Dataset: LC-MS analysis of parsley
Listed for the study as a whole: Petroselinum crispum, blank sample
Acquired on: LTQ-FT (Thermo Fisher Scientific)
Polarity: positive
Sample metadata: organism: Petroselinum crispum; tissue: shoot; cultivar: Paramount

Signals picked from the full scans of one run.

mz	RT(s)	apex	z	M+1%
481.135	5681	2.3e4	-	-
217.049	5685	5.7e4	-	-
499.137	5685	4.2e4	-	-
269.175	5690	3.1e4	-	-
279.232	5690	2.9e4	-	-
701.468	5690	2.2e4	-	-
681.424	5693	5.2e4	-	-
519.369	5693	2.9e4	-	-
737.393	5693	2.5e4	-	-
666.596	5697	2.5e4	-	-
518.838	5697	2.2e4	-	-
287.091	5710	1.4e5	-	-
673.385	5710	1.1e5	1	66
657.413	5710	8.7e4	1	51
599.409	5719	1.7e5	-	-
616.411	5719	5.0e4	-	-
612.647	5719	2.9e4	-	-
750.204	5722	3.5e4	-	-
560.322	5722	3.1e4	-	-
632.390	5722	2.4e4	-	-
531.367	5724	1.5e5	1	30
763.418	5724	1.5e5	1	46
715.402	5724	1.2e5	1	36
513.358	5724	7.7e4	-	-
634.420	5724	7.2e4	-	-
255.138	5724	3.3e4	-	-
665.500	5724	2.9e4	-	-
675.408	5727	6.9e4	1	35
377.229	5727	3.8e4	-	-
748.644	5727	2.7e4	-	-
614.324	5731	6.6e4	-	-
519.213	5731	4.8e4	-	-
460.751	5731	2.4e4	-	-
383.258	5736	1.0e5	1	20
614.340	5736	6.4e4	-	-
651.411	5736	2.9e4	-	-
826.514	5740	4.3e4	-	-
475.379	5740	4.0e4	-	-
581.398	5740	2.6e4	-	-
846.067	5740	2.6e4	-	-
601.424	5745	2.3e5	1	42
583.414	5745	2.3e5	1	41
604.348	5745	6.4e4	-	-
492.404	5745	4.7e4	-	-
625.276	5745	3.9e4	-	-
565.404	5750	9.6e4	1	35
734.447	5754	2.6e4	-	-
733.513	5754	2.4e4	-	-
1105.756	5759	2.5e4	-	-
686.446	5764	5.7e4	-	-
810.496	5764	2.2e4	-	-
535.173	5768	6.2e4	-	-
707.378	5768	4.9e4	1	57
911.471	5768	2.4e4	-	-
658.408	5772	7.2e4	1	36
890.548	5772	5.0e4	-	-
562.950	5776	4.0e4	-	-
660.432	5776	2.8e4	-	-
674.381	5776	2.7e4	-	-
851.630	5776	2.2e4	-	-
719.378	5780	2.0e5	1	45
703.404	5780	7.9e4	-	-
663.406	5780	4.7e4	-	-
818.455	5780	3.9e4	-	-
704.398	5780	3.0e4	-	-
698.448	5783	2.2e5	1	43
796.524	5783	8.7e4	1	52
801.480	5783	4.5e4	-	-
843.097	5783	4.0e4	-	-
645.399	5783	3.7e4	-	-
501.357	5783	3.7e4	-	-
665.430	5783	3.1e4	-	-
929.589	5786	5.2e4	-	-
326.212	5786	2.7e4	-	-
951.837	5786	2.3e4	-	-
908.655	5790	3.3e4	-	-
734.459	5790	2.7e4	-	-
555.269	5800	2.2e4	-	-
864.532	5803	1.1e5	1	51
847.502	5803	9.2e4	1	58
869.481	5803	4.6e4	-	-
733.507	5803	2.5e4	-	-
518.466	5805	2.7e4	-	-
673.220	5805	2.6e4	-	-
671.396	5805	2.4e4	-	-
754.472	5808	3.5e4	-	-
1120.607	5808	3.3e4	-	-
1127.635	5808	2.8e4	-	-
775.402	5810	3.5e4	-	-
710.447	5812	9.9e4	1	41
693.419	5812	7.2e4	-	-
562.073	5812	3.7e4	-	-
967.413	5812	3.4e4	-	-
747.089	5812	2.9e4	-	-
612.648	5812	2.5e4	-	-
818.540	5815	1.6e5	1	49
839.471	5815	1.4e5	1	54
731.375	5815	1.0e5	1	42
823.494	5815	5.8e4	-	-
585.428	5815	5.4e4	-	-
584.420	5815	2.6e4	-	-
602.432	5818	7.7e4	1	39
783.506	5818	5.6e4	1	49
553.252	5818	2.5e4	-	-
567.417	5818	2.2e4	-	-
964.826	5822	5.0e4	-	-
967.419	5822	3.6e4	-	-
1085.210	5822	3.1e4	-	-
952.840	5826	2.5e4	-	-
473.362	5831	2.3e5	1	34
677.022	5831	3.0e4	-	-
841.532	5834	7.8e4	1	38
665.417	5834	2.8e4	-	-
984.585	5834	2.3e4	-	-
869.479	5837	6.4e4	1	56
614.300	5837	5.3e4	-	-
820.610	5837	3.7e4	-	-
651.424	5837	3.6e4	-	-
833.614	5837	2.3e4	1	65
885.454	5839	2.0e5	1	56
847.500	5839	1.4e5	1	58
733.500	5839	2.7e4	-	-
961.508	5842	7.6e4	1	55
905.539	5842	4.8e4	1	62
683.453	5842	2.9e4	-	-
501.364	5842	2.6e4	-	-
732.421	5842	2.3e4	-	-
940.581	5844	7.4e4	1	63
750.202	5844	3.7e4	-	-
573.317	5844	2.9e4	-	-
818.457	5847	1.1e5	-	-
736.528	5847	2.5e4	-	-
516.974	5850	3.8e4	-	-
562.071	5850	3.3e4	-	-
501.297	5850	2.6e4	-	-
633.418	5850	2.4e4	-	-
734.463	5850	2.3e4	-	-
797.518	5853	1.3e5	1	35
737.372	5853	2.3e4	-	-
733.516	5853	2.3e4	-	-
621.398	5857	5.5e4	-	-
776.576	5857	5.3e4	1	45
653.534	5857	3.2e4	-	-
613.692	5857	2.3e4	-	-
403.232	5862	1.2e5	1	14
441.188	5862	6.9e4	-	-
425.215	5862	6.3e4	-	-
762.499	5862	2.3e4	-	-
345.282	5862	2.2e4	-	-
327.271	5866	2.0e5	1	23
369.125	5866	8.1e4	-	-
482.324	5866	6.2e4	-	-
591.387	5866	2.6e4	-	-
796.521	5869	2.3e5	-	-
817.450	5869	2.2e5	-	-
561.196	5869	3.0e4	-	-
801.476	5872	1.1e5	1	49
761.486	5872	5.4e4	-	-
571.272	5872	3.2e4	-	-
864.526	5875	2.2e5	1	54
885.455	5875	2.0e5	-	-
753.476	5875	1.1e5	1	44
287.091	5875	8.1e4	-	-
732.546	5875	6.7e4	-	-
819.459	5875	5.9e4	-	-
571.266	5875	2.8e4	-	-
578.367	5875	2.7e4	-	-
577.371	5878	7.8e4	-	-
851.633	5878	3.0e4	-	-
205.195	5878	2.4e4	-	-
590.383	5881	3.4e4	-	-
675.752	5881	2.7e4	-	-
625.265	5885	7.9e4	1	49
614.310	5885	5.8e4	-	-
614.740	5885	3.7e4	-	-
324.289	5885	3.6e4	-	-
951.835	5890	2.9e4	-	-
409.274	5894	2.2e5	1	29
391.263	5894	3.4e4	-	-
460.730	5894	2.5e4	-	-
253.086	5894	2.5e4	-	-
709.449	5898	1.7e5	1	34
721.560	5898	7.0e4	-	-
565.404	5898	4.6e4	-	-
584.417	5898	4.1e4	-	-
712.467	5898	3.5e4	-	-
733.386	5898	3.1e4	-	-
719.514	5898	2.7e4	-	-
534.347	5898	2.7e4	-	-
688.521	5902	7.4e4	1	34
533.346	5902	3.9e4	-	-
753.353	5902	2.3e4	-	-
527.183	5906	2.1e5	1	31
489.227	5906	1.2e5	1	42
520.272	5906	5.7e4	-	-
555.271	5910	2.6e4	-	-
757.392	5910	2.6e4	-	-
669.377	5914	2.4e4	-	-
644.495	5918	5.3e4	-	-
748.651	5918	2.7e4	-	-
